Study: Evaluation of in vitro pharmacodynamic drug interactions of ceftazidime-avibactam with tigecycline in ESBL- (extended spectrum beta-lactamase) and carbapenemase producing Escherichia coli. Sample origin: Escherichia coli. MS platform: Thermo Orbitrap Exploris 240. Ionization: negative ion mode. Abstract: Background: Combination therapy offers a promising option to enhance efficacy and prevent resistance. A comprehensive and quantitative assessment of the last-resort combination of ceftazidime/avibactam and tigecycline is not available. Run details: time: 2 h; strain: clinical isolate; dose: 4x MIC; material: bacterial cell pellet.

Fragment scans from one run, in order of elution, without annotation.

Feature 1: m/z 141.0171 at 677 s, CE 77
59.0140 | 1.000

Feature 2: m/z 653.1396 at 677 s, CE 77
78.9592 | 1.000
96.9697 | 0.191
134.0473 | 0.078
306.0767 | 0.045
346.0563 | 0.646

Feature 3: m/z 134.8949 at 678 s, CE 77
99.9259 | 0.129
134.8949 | 1.000

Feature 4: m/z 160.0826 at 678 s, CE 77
50.9920 | 0.120
98.0627 | 0.524
115.0894 | 0.121
143.0562 | 0.378
157.9986 | 0.105
160.0826 | 1.000

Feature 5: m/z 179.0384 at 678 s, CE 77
109.0408 | 0.577
115.7571 | 0.625
135.0566 | 1.000

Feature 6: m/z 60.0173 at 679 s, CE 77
60.0173 | 1.000

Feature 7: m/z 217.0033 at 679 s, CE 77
59.0139 | 1.000
174.9929 | 0.259
217.0025 | 0.077

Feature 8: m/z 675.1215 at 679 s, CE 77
78.9593 | 0.491
99.0565 | 0.149
167.0443 | 0.185
179.0464 | 0.119
181.0605 | 0.148
201.0891 | 0.120
238.0815 | 0.278
294.0701 | 0.132
328.0580 | 1.000
346.0540 | 0.141
434.6805 | 0.120

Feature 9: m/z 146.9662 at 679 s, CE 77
45.9936 | 0.046
61.9885 | 1.000

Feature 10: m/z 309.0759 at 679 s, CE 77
67.0455 | 0.368
82.0339 | 0.367
128.0358 | 1.000
143.0465 | 0.404
180.0671 | 0.682

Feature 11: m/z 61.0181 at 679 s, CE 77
61.0182 | 1.000

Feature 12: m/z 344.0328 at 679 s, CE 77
72.0168 | 0.739
128.0343 | 0.771
136.8788 | 0.641
165.9915 | 0.953
183.0195 | 0.933
197.0330 | 1.000
299.0141 | 0.797
310.0465 | 0.732
316.2104 | 0.739

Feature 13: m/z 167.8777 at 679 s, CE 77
55.8819 | 0.108
56.5121 | 0.095
71.1656 | 0.124
76.6759 | 0.095
84.0071 | 0.105
91.7204 | 0.109
131.2862 | 0.100
146.1418 | 0.099
167.8778 | 1.000

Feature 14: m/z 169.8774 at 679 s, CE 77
42.1135 | 0.086
49.6319 | 0.070
52.5173 | 0.081
53.4082 | 0.080
57.8733 | 0.074
59.3944 | 0.084
72.0092 | 0.078
77.2642 | 0.076
141.6017 | 0.074
153.0666 | 0.091
154.3879 | 0.080
169.8768 | 1.000

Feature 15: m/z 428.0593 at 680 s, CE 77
78.9592 | 1.000
96.9700 | 0.145
134.0476 | 0.225
134.1341 | 0.088
346.0570 | 0.259
347.4224 | 0.077
358.8402 | 0.084

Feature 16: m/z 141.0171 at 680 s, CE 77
59.0139 | 1.000

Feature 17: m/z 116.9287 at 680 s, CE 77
73.0297 | 0.096
99.9259 | 0.331
116.9287 | 1.000

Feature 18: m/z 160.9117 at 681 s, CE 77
45.7883 | 0.157
48.2603 | 0.197
52.1655 | 0.152
77.1203 | 0.174
132.5102 | 0.158
160.9119 | 1.000

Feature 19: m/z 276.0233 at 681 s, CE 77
61.9662 | 0.253
82.0693 | 0.273
138.9755 | 0.300
168.9939 | 0.720
171.0096 | 1.000
185.0252 | 0.433
187.0035 | 0.427
227.0004 | 0.294

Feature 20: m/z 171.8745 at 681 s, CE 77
53.2657 | 0.200
171.8745 | 1.000

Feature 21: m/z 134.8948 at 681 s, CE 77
69.0449 | 0.010
99.9260 | 0.146
134.8949 | 1.000

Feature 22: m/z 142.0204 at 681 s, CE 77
56.9222 | 0.130
59.0138 | 0.806
59.9890 | 0.131
60.0173 | 1.000
63.9393 | 0.146

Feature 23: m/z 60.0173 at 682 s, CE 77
60.0173 | 1.000

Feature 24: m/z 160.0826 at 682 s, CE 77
43.9283 | 0.080
48.9481 | 0.098
60.9784 | 0.099
70.0404 | 0.158
70.0500 | 0.084
74.0158 | 0.100
84.0519 | 0.146
86.9211 | 0.092
98.0629 | 0.732
115.0899 | 0.221
143.0565 | 0.401
160.0825 | 1.000

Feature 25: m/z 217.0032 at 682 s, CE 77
59.0139 | 1.000
89.8753 | 0.043
174.9926 | 0.216
217.0025 | 0.068

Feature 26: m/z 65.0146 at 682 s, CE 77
53.9968 | 0.053
65.0146 | 1.000

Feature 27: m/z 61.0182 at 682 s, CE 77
61.0181 | 1.000

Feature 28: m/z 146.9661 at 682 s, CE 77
61.9885 | 1.000

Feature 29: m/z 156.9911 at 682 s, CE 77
45.1516 | 0.055
59.0139 | 1.000
63.8281 | 0.057

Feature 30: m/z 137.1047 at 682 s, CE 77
99.9264 | 0.351
137.1048 | 1.000
